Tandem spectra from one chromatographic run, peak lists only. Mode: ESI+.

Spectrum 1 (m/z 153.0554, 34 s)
No.  ProductMz  RelativeIntensity
1  102.0211  11
2  107.0002  7
3  112.0060  3
4  120.0318  8
5  125.0108  3
6  130.0161  100
7  131.0624  4
8  148.0265  38
9  153.0537  8

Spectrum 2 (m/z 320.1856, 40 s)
No.  ProductMz  RelativeIntensity
1  136.0744  1
2  213.1548  1
3  274.0734  1
4  274.1056  1
5  274.1476  1
6  275.1020  1
7  302.0702  1
8  302.1059  1
9  302.1409  2
10  303.1322  1
11  320.1842  100

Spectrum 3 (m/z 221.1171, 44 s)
No.  ProductMz  RelativeIntensity
1  137.0583  3
2  147.0791  3
3  161.0586  4
4  161.0954  7
5  161.1308  3
6  165.0539  38
7  175.0733  3
8  175.0854  4
9  175.1108  8
10  179.1058  32
11  193.1205  5
12  203.0682  5
13  203.1053  12
14  221.1142  100

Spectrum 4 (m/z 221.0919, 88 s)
No.  ProductMz  RelativeIntensity
1  130.0643  5
2  158.0593  10
3  161.0955  3
4  165.0539  19
5  175.0858  100
6  175.1098  3
7  179.1057  15
8  203.0822  4
9  203.1038  5
10  204.0642  5
11  221.0929  72

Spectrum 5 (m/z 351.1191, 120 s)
No.  ProductMz  RelativeIntensity
1  287.0996  7
2  289.1182  5
3  291.0959  6
4  305.1115  15
5  307.1277  5
6  315.0952  7
7  315.1325  5
8  319.1277  5
9  323.1251  4
10  333.1054  39
11  333.1426  23
12  333.1794  10
13  334.1285  4
14  351.1157  100

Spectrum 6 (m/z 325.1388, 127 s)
No.  ProductMz  RelativeIntensity
1  219.1483  3
2  261.1232  2
3  263.1378  2
4  265.1172  3
5  279.0995  3
6  279.1340  9
7  281.1476  4
8  289.1170  4
9  293.1120  8
10  293.1581  3
11  307.0938  6
12  307.1289  27
13  308.1109  5
14  325.1403  100

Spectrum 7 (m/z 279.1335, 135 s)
No.  ProductMz  RelativeIntensity
1  163.0857  5
2  217.0967  1
3  217.1337  1
4  229.0963  2
5  233.0967  1
6  233.1279  2
7  234.1107  1
8  235.1423  1
9  247.1065  5
10  251.1372  1
11  261.0876  2
12  261.1223  12
13  262.1063  1
14  279.1346  100

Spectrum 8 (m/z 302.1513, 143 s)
No.  ProductMz  RelativeIntensity
1  224.0902  52
2  228.1217  76
3  228.1948  81
4  238.1069  54
5  256.0599  88
6  256.0979  100
7  257.0924  59
8  260.0929  48
9  274.1083  100
10  284.0558  77
11  284.0915  65
12  284.1086  95
13  284.1854  87
14  285.1223  54

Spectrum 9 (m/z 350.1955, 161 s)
No.  ProductMz  RelativeIntensity
1  286.1075  1
2  290.1038  1
3  304.1186  2
4  305.1489  1
5  314.1024  1
6  314.1365  1
7  318.1423  1
8  322.1245  1
9  332.1136  4
10  332.1535  3
11  332.1853  1
12  333.1064  1
13  333.1426  1
14  350.1945  100

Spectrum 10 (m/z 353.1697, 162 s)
No.  ProductMz  RelativeIntensity
1  275.1031  1
2  289.1159  2
3  291.1334  2
4  293.1133  4
5  303.1001  2
6  307.1282  5
7  308.1132  2
8  317.1120  3
9  321.1079  4
10  321.1450  2
11  335.1232  16
12  335.1601  10
13  336.1082  2
14  353.1711  100

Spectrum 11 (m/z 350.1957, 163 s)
No.  ProductMz  RelativeIntensity
1  286.1057  1
2  290.0988  1
3  304.1180  1
4  305.1492  1
5  314.1082  1
6  314.1384  1
7  318.1433  1
8  322.1283  1
9  332.1129  4
10  332.1500  2
11  332.1829  2
12  333.1054  1
13  333.1422  2
14  350.1938  100

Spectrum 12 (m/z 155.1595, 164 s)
No.  ProductMz  RelativeIntensity
1  91.0537  15
2  92.0599  27
3  121.0975  70
4  155.1585  100

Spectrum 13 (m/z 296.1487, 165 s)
No.  ProductMz  RelativeIntensity
1  149.0956  6
2  165.0905  11
3  191.1059  7
4  192.1013  4
5  208.1329  4
6  223.1322  5
7  238.1066  10
8  250.1083  4
9  250.1429  26
10  254.1379  3
11  278.0999  7
12  278.1382  5
13  278.1777  2
14  296.1500  100

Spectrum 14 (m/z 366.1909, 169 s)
No.  ProductMz  RelativeIntensity
1  164.0702  9
2  196.0955  11
3  307.1258  10
4  317.1119  11
5  321.1058  10
6  321.1420  17
7  322.1265  9
8  331.1244  10
9  335.1226  35
10  349.1002  16
11  349.1374  76
12  349.1759  19
13  350.1215  10
14  366.1898  100

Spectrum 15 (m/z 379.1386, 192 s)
No.  ProductMz  RelativeIntensity
1  235.1794  38
2  301.1135  20
3  315.1271  19
4  319.1265  28
5  319.1633  26
6  329.1115  15
7  333.1403  46
8  343.1247  22
9  347.1211  38
10  347.1578  21
11  361.0959  20
12  361.1359  100
13  361.1744  51
14  362.1221  20

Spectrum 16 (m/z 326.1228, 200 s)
No.  ProductMz  RelativeIntensity
1  206.0803  11
2  232.0963  13
3  248.0909  35
4  262.1061  13
5  264.1219  13
6  266.1013  100
7  276.0852  20
8  280.1167  13
9  281.1008  12
10  290.1012  31
11  294.0964  18
12  308.1121  55
13  308.1502  16
14  326.1182  87

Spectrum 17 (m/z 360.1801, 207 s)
No.  ProductMz  RelativeIntensity
1  202.1060  1
2  342.2270  1
3  360.1777  100

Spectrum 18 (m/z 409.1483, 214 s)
No.  ProductMz  RelativeIntensity
1  114.1021  9
2  250.0842  8
3  303.1218  6
4  331.1281  11
5  345.1392  11
6  349.1393  15
7  359.1237  10
8  363.1525  13
9  373.1344  9
10  377.1326  18
11  377.1714  9
12  391.1469  33
13  391.1875  11
14  409.1504  100

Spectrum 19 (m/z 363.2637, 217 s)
No.  ProductMz  RelativeIntensity
1  346.1643  1
2  346.2022  1
3  363.2629  100

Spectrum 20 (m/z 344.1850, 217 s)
No.  ProductMz  RelativeIntensity
1  148.1115  22
2  149.1148  2
3  158.0721  7
4  159.0801  3
5  160.0878  1
6  200.9727  1
7  204.0775  4
8  205.0810  1
9  216.9672  1
10  238.9882  2
11  284.9934  9
12  285.9965  1
13  326.1742  1
14  344.1844  100

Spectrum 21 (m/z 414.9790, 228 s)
No.  ProductMz  RelativeIntensity
1  66.9555  91
2  383.1756  100

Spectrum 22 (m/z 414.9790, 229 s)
No.  ProductMz  RelativeIntensity
1  397.1743  100

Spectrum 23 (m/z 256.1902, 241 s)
No.  ProductMz  RelativeIntensity
1  150.0545  3
2  164.0695  3
3  182.0804  36
4  192.0650  3
5  196.0960  19
6  208.0298  2
7  212.0240  2
8  224.0908  15
9  226.0392  2
10  228.1001  3
11  236.0247  2
12  238.1054  2
13  238.1431  2
14  256.1890  100

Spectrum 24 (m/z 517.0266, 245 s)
No.  ProductMz  RelativeIntensity
1  69.0330  10
2  79.0207  22
3  97.0277  24
4  101.0590  8
5  115.0386  4
6  194.1172  3
7  230.9187  3
8  258.9323  7
9  260.9287  100
10  400.2696  4
11  439.1465  2
12  471.1971  2
13  499.1488  6
14  499.2068  4

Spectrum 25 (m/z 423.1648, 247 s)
No.  ProductMz  RelativeIntensity
1  196.1325  5
2  264.2318  6
3  345.1379  5
4  361.1246  5
5  361.1626  5
6  363.1512  6
7  377.1616  6
8  379.1314  7
9  391.1480  9
10  391.1850  5
11  405.1179  6
12  405.1624  15
13  405.2008  6
14  423.1676  100

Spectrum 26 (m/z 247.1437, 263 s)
No.  ProductMz  RelativeIntensity
1  147.0549  3
2  174.0908  5
3  174.1273  3
4  187.1111  4
5  188.1060  2
6  200.0941  3
7  201.1256  2
8  202.1221  100
9  204.1376  4
10  212.1065  10
11  218.1044  4
12  229.1356  5
13  230.1169  44
14  247.1448  96

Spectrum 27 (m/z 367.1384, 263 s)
No.  ProductMz  RelativeIntensity
1  127.0575  58
2  275.1243  57
3  285.1114  58
4  285.1455  51
5  289.1077  64
6  303.1232  52
7  307.1253  53
8  321.1299  86
9  331.1177  58
10  335.1210  94
11  335.1598  67
12  349.0464  79
13  349.1305  100
14  349.1822  70

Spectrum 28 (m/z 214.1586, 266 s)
No.  ProductMz  RelativeIntensity
1  213.0697  1
2  214.1584  100
3  214.1900  3

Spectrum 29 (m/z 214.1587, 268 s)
No.  ProductMz  RelativeIntensity
1  213.0696  32
2  214.0755  18
3  214.1211  9
4  214.1582  100

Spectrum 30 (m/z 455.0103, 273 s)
No.  ProductMz  RelativeIntensity
1  75.0124  23
2  77.9865  24
3  84.9915  24
4  127.0380  39
5  129.1278  28
6  156.8165  22
7  186.1331  26
8  220.1333  50
9  220.9538  100
10  239.8489  25
11  250.1803  24
12  331.7320  24
13  333.1505  29

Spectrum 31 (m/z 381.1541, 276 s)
No.  ProductMz  RelativeIntensity
1  177.0903  24
2  303.1221  26
3  319.1476  24
4  321.1412  37
5  331.1267  35
6  335.1587  50
7  337.1241  40
8  337.1600  25
9  339.1608  26
10  349.1312  66
11  349.1765  24
12  363.1449  100
13  363.2278  32

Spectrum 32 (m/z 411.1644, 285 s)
No.  ProductMz  RelativeIntensity
1  189.0899  8
2  209.0986  11
3  273.1098  8
4  287.1255  7
5  315.1185  9
6  329.1367  8
7  333.1314  11
8  347.1505  9
9  351.1505  8
10  365.1607  8
11  375.1436  7
12  379.1367  11
13  393.1500  17
14  411.1595  100

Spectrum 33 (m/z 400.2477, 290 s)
No.  ProductMz  RelativeIntensity
1  200.1424  1
2  214.1581  2
3  215.1658  12
4  216.1693  2
5  247.1560  1
6  270.2203  2
7  400.2462  100

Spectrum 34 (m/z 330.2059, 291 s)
No.  ProductMz  RelativeIntensity
1  160.1115  1
2  270.1136  1
3  284.1308  1
4  284.1653  1
5  302.1399  1
6  302.1760  1
7  312.0895  1
8  312.1259  2
9  312.1613  1
10  313.2329  1
11  316.2106  1
12  330.2060  100

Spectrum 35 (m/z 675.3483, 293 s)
No.  ProductMz  RelativeIntensity
1  176.1063  25
2  177.1102  3
3  206.1169  3
4  216.1009  1
5  234.1111  3
6  235.1151  1
7  293.1468  1
8  601.3455  23
9  602.3485  12
10  603.3551  2
11  675.3456  100

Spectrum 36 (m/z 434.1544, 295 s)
No.  ProductMz  RelativeIntensity
1  138.1274  38
2  139.1308  3
3  156.1015  1
4  170.1169  1
5  196.1329  1
6  306.2422  12
7  307.2456  2
8  415.2947  3
9  416.1709  1
10  416.2984  4
11  434.1537  100

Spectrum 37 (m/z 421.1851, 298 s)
No.  ProductMz  RelativeIntensity
1  297.1473  54
2  339.1592  51
3  343.1519  51
4  357.1349  58
5  357.1683  68
6  359.1472  54
7  361.1288  63
8  375.1400  57
9  375.1805  47
10  377.1568  50
11  385.1656  45
12  389.1195  59
13  403.1294  79
14  403.1799  100

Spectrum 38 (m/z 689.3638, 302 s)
No.  ProductMz  RelativeIntensity
1  190.1219  29
2  191.1262  3
3  220.1322  12
4  221.1360  1
5  230.1162  1
6  248.1270  22
7  249.1307  3
8  307.1639  3
9  533.2778  1
10  615.3610  21
11  616.3644  8
12  617.3593  1
13  689.3614  100

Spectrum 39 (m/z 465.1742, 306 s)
No.  ProductMz  RelativeIntensity
1  109.0647  3
2  127.0384  7
3  135.0805  4
4  187.0533  4
5  231.1017  3
6  387.1448  3
7  401.1605  3
8  403.1714  5
9  421.1440  4
10  421.1879  5
11  433.1469  8
12  447.1577  9
13  447.2040  5
14  465.1685  100

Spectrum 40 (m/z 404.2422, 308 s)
No.  ProductMz  RelativeIntensity
1  304.2258  2
2  344.2204  54
3  345.2237  41
4  404.2376  100

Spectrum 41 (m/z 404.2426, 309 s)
No.  ProductMz  RelativeIntensity
1  304.2267  5
2  344.2204  100
3  386.2676  2

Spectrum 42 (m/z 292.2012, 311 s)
No.  ProductMz  RelativeIntensity
1  209.1274  7
2  218.0793  1
3  218.1290  3
4  232.0957  1
5  232.1306  1
6  246.1121  1
7  246.1488  1
8  260.0901  1
9  260.1262  2
10  264.1238  1
11  274.1040  1
12  274.1445  2
13  274.1916  2
14  292.2005  100

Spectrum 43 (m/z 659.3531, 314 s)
No.  ProductMz  RelativeIntensity
1  176.1060  30
2  177.1097  5
3  206.1166  4
4  207.1208  1
5  234.1113  4
6  235.1153  1
7  585.3499  21
8  586.3536  16
9  587.3555  3
10  659.3499  100

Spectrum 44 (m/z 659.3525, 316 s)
No.  ProductMz  RelativeIntensity
1  131.1167  3
2  176.1059  16
3  206.1152  4
4  234.1109  4
5  585.3494  20
6  659.3510  100

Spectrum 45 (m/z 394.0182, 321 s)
No.  ProductMz  RelativeIntensity
1  181.0410  85
2  182.0490  9
3  194.0488  58
4  195.0565  13
5  227.0463  15
6  234.0800  55
7  248.0956  43
8  249.1034  100
9  250.1110  18
10  264.0905  19
11  266.1061  21
12  281.0930  13
13  376.0072  47
14  394.0180  88

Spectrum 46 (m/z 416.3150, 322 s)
No.  ProductMz  RelativeIntensity
1  186.1260  3
2  226.1579  4
3  337.2037  3
4  352.1553  3
5  353.1555  3
6  356.1498  3
7  370.1653  4
8  370.2009  3
9  380.1493  2
10  381.1494  2
11  388.1759  2
12  398.1584  7
13  398.2055  5
14  416.3173  100

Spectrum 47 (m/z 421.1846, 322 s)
No.  ProductMz  RelativeIntensity
1  297.1465  8
2  315.1575  7
3  343.1217  9
4  343.1480  9
5  357.1680  9
6  375.1394  7
7  375.1787  7
8  377.1568  8
9  385.1615  7
10  389.1185  10
11  389.1621  7
12  403.1306  9
13  403.1728  14
14  421.1885  100

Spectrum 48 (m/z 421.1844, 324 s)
No.  ProductMz  RelativeIntensity
1  311.1630  6
2  315.1583  7
3  329.1389  7
4  339.1595  7
5  343.1535  9
6  357.1711  8
7  361.1639  8
8  375.1816  7
9  377.1543  7
10  389.1153  7
11  389.1639  7
12  403.1361  8
13  403.1764  13
14  421.1882  100

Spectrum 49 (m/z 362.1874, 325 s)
No.  ProductMz  RelativeIntensity
1  110.0578  3
2  118.0491  2
3  192.0679  4
4  210.0784  5
5  280.1893  5
6  298.1998  59
7  344.1503  1
8  344.1876  5
9  362.1881  100

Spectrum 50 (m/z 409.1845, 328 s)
No.  ProductMz  RelativeIntensity
1  285.1463  8
2  313.1429  10
3  327.1575  9
4  331.1165  10
5  331.1464  10
6  345.1683  12
7  349.1244  10
8  365.1536  9
9  373.1658  8
10  377.1182  20
11  377.1587  10
12  391.1295  13
13  391.1768  17
14  409.1893  100

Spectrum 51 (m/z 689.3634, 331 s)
No.  ProductMz  RelativeIntensity
1  156.1001  1
2  176.1062  45
3  177.1115  4
4  184.0725  1
5  206.1170  4
6  216.1009  2
7  234.1110  4
8  293.1469  1
9  601.3451  36
10  602.3469  9
11  689.3613  100

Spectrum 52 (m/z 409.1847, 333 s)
No.  ProductMz  RelativeIntensity
1  151.0742  10
2  285.1482  8
3  303.1230  7
4  313.1422  8
5  331.1541  11
6  345.1707  10
7  349.1696  8
8  365.1549  8
9  373.1615  9
10  377.1122  12
11  377.1599  9
12  377.2416  12
13  391.1771  15
14  409.1872  100

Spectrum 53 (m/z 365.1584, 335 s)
No.  ProductMz  RelativeIntensity
1  241.1223  6
2  245.1148  6
3  259.1316  9
4  273.1467  5
5  287.1262  9
6  301.1421  10
7  301.1782  6
8  305.1376  8
9  319.1528  13
10  329.1371  6
11  333.1331  8
12  347.1473  15
13  347.1837  6
14  365.1556  100

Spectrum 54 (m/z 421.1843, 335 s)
No.  ProductMz  RelativeIntensity
1  297.1462  6
2  315.1571  6
3  339.1573  6
4  343.1524  8
5  357.1674  9
6  361.1251  5
7  361.1644  9
8  375.1811  8
9  377.1534  7
10  385.1622  8
11  389.1158  8
12  389.1625  7
13  403.1724  14
14  421.1871  100

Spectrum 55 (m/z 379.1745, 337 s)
No.  ProductMz  RelativeIntensity
1  273.1462  9
2  283.1305  8
3  297.1458  8
4  301.1413  13
5  315.1565  16
6  319.1160  9
7  319.1526  11
8  333.1674  14
9  343.1505  10
10  347.1076  9
11  347.1449  8
12  361.1246  8
13  361.1618  22
14  379.1710  100

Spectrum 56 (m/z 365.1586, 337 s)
No.  ProductMz  RelativeIntensity
1  179.1059  7
2  245.1156  6
3  259.1309  6
4  269.1158  6
5  287.1261  9
6  301.1415  9
7  305.1375  8
8  319.1524  12
9  329.1363  7
10  329.1724  6
11  333.1315  9
12  347.1465  15
13  347.1840  7
14  365.1544  100

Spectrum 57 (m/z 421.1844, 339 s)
No.  ProductMz  RelativeIntensity
1  135.0797  6
2  315.1576  6
3  325.1414  7
4  329.1376  5
5  343.1523  9
6  357.1681  8
7  361.1251  6
8  361.1663  7
9  375.1800  7
10  385.1623  6
11  389.1130  6
12  389.1595  7
13  403.1725  16
14  421.1886  100

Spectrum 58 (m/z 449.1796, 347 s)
No.  ProductMz  RelativeIntensity
1  167.0691  3
2  329.1374  3
3  353.1727  4
4  371.1442  4
5  373.1600  4
6  385.1636  3
7  387.1763  4
8  389.1543  5
9  403.1711  3
10  405.1903  5
11  417.1509  7
12  431.1624  7
13  431.2167  4
14  449.1753  100

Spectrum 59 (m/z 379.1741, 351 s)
No.  ProductMz  RelativeIntensity
1  255.1371  6
2  259.1325  6
3  273.1479  8
4  283.1316  7
5  301.1418  12
6  315.1575  11
7  319.1529  9
8  333.1685  9
9  335.1470  6
10  343.1522  7
11  347.1144  7
12  347.1480  7
13  361.1623  14
14  379.1711  100

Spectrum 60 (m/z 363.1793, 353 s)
No.  ProductMz  RelativeIntensity
1  257.1526  8
2  271.1680  7
3  285.1144  8
4  285.1462  12
5  299.1637  17
6  303.1251  8
7  303.1589  16
8  317.1385  9
9  317.1745  14
10  327.1590  11
11  331.1163  12
12  345.1327  11
13  345.1693  27
14  363.1748  100

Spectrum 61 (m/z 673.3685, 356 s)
No.  ProductMz  RelativeIntensity
1  65.0028  3
2  106.9692  3
3  151.0746  3
4  156.1010  47
5  176.1057  32
6  206.1157  5
7  207.1359  3
8  234.1110  6
9  321.1502  3
10  384.6954  3
11  556.6824  3
12  585.3491  32
13  613.4702  3
14  673.3683  100

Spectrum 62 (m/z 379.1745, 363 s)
No.  ProductMz  RelativeIntensity
1  255.1372  6
2  259.1304  6
3  273.1457  7
4  283.1318  6
5  287.1260  6
6  287.1632  6
7  301.1407  12
8  315.1564  10
9  319.1520  11
10  333.1681  10
11  347.1074  8
12  347.1459  11
13  361.1622  16
14  379.1705  100

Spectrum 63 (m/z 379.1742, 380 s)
No.  ProductMz  RelativeIntensity
1  255.1372  7
2  259.1311  7
3  273.1486  7
4  287.1272  8
5  301.1412  13
6  315.1568  8
7  319.1523  10
8  329.1372  6
9  333.1676  11
10  343.1516  7
11  347.1082  6
12  347.1456  10
13  361.1622  15
14  379.1699  100

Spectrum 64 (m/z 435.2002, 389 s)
No.  ProductMz  RelativeIntensity
1  297.1469  5
2  315.1582  4
3  325.1786  4
4  329.1736  4
5  339.1571  4
6  357.1678  6
7  371.1841  5
8  389.1966  5
9  391.1702  6
10  399.1762  5
11  403.1307  8
12  403.1740  8
13  417.1888  11
14  435.2041  100

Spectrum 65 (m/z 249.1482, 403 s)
No.  ProductMz  RelativeIntensity
1  175.0747  2
2  175.1106  3
3  189.0905  6
4  189.1264  4
5  194.0929  4
6  203.1426  3
7  207.1009  15
8  217.1215  9
9  221.1161  3
10  221.1333  3
11  229.0639  3
12  231.1003  3
13  231.1366  5
14  249.1449  100

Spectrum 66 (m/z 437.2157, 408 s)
No.  ProductMz  RelativeIntensity
1  109.0641  4
2  161.0957  4
3  173.0950  4
4  179.0693  4
5  191.1060  4
6  203.1064  4
7  341.1728  5
8  377.1489  11
9  380.1422  7
10  381.1504  100
11  393.1857  4
12  401.1956  4
13  405.1459  9
14  419.2104  6

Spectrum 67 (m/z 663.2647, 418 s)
No.  ProductMz  RelativeIntensity
1  214.1584  6
2  229.1815  6
3  477.3472  2
4  491.3609  100
5  492.3652  5
6  619.2723  45
7  663.2569  11

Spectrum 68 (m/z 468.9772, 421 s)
No.  ProductMz  RelativeIntensity
1  169.0126  6
2  174.0670  13
3  175.0746  5
4  176.0782  1
5  186.0153  2
6  300.9711  1
7  324.0617  1
8  326.9502  1
9  342.0720  1
10  468.9761  100

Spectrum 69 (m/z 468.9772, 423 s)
No.  ProductMz  RelativeIntensity
1  169.0126  6
2  174.0669  12
3  175.0746  5
4  176.0781  1
5  186.0152  2
6  300.9709  1
7  324.0618  1
8  326.9501  1
9  342.0717  1
10  468.9760  100

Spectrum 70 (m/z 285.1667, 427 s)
No.  ProductMz  RelativeIntensity
1  197.0961  3
2  197.1314  3
3  211.1111  5
4  211.1473  3
5  225.0922  4
6  225.1273  9
7  225.1635  5
8  239.1425  5
9  243.1368  5
10  253.1233  3
11  257.1516  5
12  267.1382  6
13  267.1740  5
14  285.1661  100

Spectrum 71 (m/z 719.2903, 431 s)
No.  ProductMz  RelativeIntensity
1  127.1249  2
2  156.1009  7
3  214.1580  7
4  229.1813  8
5  315.1334  5
6  342.2777  5
7  477.3457  33
8  529.3758  13
9  531.3557  2
10  542.6294  2
11  591.3757  85
12  657.2794  5
13  675.2908  2
14  719.2852  100

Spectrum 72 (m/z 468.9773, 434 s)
No.  ProductMz  RelativeIntensity
1  169.0124  5
2  174.0668  12
3  175.0745  5
4  186.0152  2
5  300.9706  1
6  324.0607  1
7  326.9495  1
8  342.0718  1
9  468.9757  100

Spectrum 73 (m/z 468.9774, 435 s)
No.  ProductMz  RelativeIntensity
1  169.0125  5
2  174.0669  11
3  175.0747  4
4  186.0152  2
5  300.9703  1
6  324.0620  1
7  326.9499  1
8  327.0479  1
9  342.0722  1
10  468.9760  100

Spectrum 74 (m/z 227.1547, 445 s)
No.  ProductMz  RelativeIntensity
1  226.0774  11
2  227.0839  76
3  227.1057  4
4  227.1535  100

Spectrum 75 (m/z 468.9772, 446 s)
No.  ProductMz  RelativeIntensity
1  142.0853  1
2  169.0124  5
3  174.0668  11
4  175.0746  4
5  186.0150  2
6  234.1111  1
7  300.9709  1
8  326.9500  1
9  328.2549  1
10  342.0714  1
11  468.9759  100

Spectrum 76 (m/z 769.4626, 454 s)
No.  ProductMz  RelativeIntensity
1  239.2404  5
2  293.0193  9
3  317.0207  6
4  345.3119  7
5  692.4221  6
6  709.4280  17
7  710.4360  11
8  752.4398  10
9  769.4593  100

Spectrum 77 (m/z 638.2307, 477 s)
No.  ProductMz  RelativeIntensity
1  86.0959  4
2  104.1064  37
3  184.0726  100
4  236.1485  9
5  492.3294  10
6  510.3410  18

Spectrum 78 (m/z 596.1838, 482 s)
No.  ProductMz  RelativeIntensity
1  62.0597  9
2  97.1006  3
3  133.1006  3
4  155.0100  10
5  216.0623  4
6  217.1943  13
7  235.2047  27
8  271.2263  8
9  278.2469  9
10  296.2573  4
11  309.2411  100
12  327.2516  27
13  389.2062  4
14  455.1640  5

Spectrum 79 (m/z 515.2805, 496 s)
No.  ProductMz  RelativeIntensity
1  86.0957  5
2  104.1063  42
3  105.1096  9
4  124.9993  3
5  139.0149  3
6  184.0725  100
7  185.0761  24
8  201.0332  2
9  497.2893  4

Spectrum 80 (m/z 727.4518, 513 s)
No.  ProductMz  RelativeIntensity
1  184.0736  4
2  387.2615  5
3  405.2730  8
4  530.3400  3
5  531.3479  4
6  659.3986  4
7  677.4124  20
8  695.4234  100
9  709.4273  2
10  727.4540  30

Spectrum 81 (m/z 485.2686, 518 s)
No.  ProductMz  RelativeIntensity
1  139.0149  23
2  177.0305  2
3  201.0336  4
4  211.2044  2
5  213.0517  9
6  285.2414  100
7  405.2384  5

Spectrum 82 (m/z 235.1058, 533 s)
No.  ProductMz  RelativeIntensity
1  111.0532  19
2  151.0386  49
3  152.0419  2
4  235.1056  100

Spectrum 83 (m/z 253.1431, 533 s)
No.  ProductMz  RelativeIntensity
1  57.0701  2
2  109.0643  3
3  127.0743  3
4  141.0540  5
5  155.0695  5
6  179.1051  3
7  179.1422  71
8  193.1218  3
9  197.1164  24
10  211.1109  2
11  221.1166  3
12  225.1275  3
13  225.1467  13
14  253.1402  100

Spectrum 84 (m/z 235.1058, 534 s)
No.  ProductMz  RelativeIntensity
1  111.0532  18
2  151.0385  47
3  152.0418  2
4  235.1055  100

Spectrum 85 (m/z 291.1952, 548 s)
No.  ProductMz  RelativeIntensity
1  249.1841  100
2  250.1874  12
3  291.1945  65

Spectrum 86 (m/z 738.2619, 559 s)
No.  ProductMz  RelativeIntensity
1  59.0725  2
2  132.1012  3
3  190.1068  4
4  264.1444  2
5  320.1697  4
6  360.1992  2
7  400.2318  5
8  440.2628  2
9  574.3714  100
10  574.4841  3
11  575.3743  16
12  576.3870  24
13  577.3915  4
14  610.3457  4

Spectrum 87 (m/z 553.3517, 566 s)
No.  ProductMz  RelativeIntensity
1  161.0949  14
2  203.1059  18
3  221.1164  54
4  249.0403  8
5  276.0288  11
6  277.0356  17
7  295.0465  100
8  318.0618  13
9  333.0983  35
10  334.1067  10
11  345.2000  9
12  351.1089  79
13  353.1250  31
14  374.1255  11

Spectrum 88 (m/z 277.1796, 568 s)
No.  ProductMz  RelativeIntensity
1  161.0592  7
2  161.0962  5
3  163.0751  15
4  165.0541  5
5  175.1113  6
6  203.1064  11
7  217.1219  4
8  217.1583  4
9  219.1374  30
10  221.1167  42
11  235.1687  10
12  259.1687  8
13  263.0209  4
14  277.1809  100

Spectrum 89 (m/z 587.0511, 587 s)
No.  ProductMz  RelativeIntensity
1  109.1014  35
2  133.0862  39
3  177.0914  50
4  207.1016  24
5  229.1414  100
6  259.1693  60
7  283.2620  82
8  319.1539  24
9  333.1690  35
10  398.3835  28
11  459.2699  42
12  537.2993  24
13  555.2939  36
14  575.3920  25

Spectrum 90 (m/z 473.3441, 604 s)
No.  ProductMz  RelativeIntensity
1  455.2760  1
2  473.3433  100

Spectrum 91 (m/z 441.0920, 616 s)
No.  ProductMz  RelativeIntensity
1  328.9655  24
2  385.0279  100
3  386.0312  2
4  441.0902  67

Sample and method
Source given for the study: environmental samples
Instrument: LTQ Orbitrap Elite
Sample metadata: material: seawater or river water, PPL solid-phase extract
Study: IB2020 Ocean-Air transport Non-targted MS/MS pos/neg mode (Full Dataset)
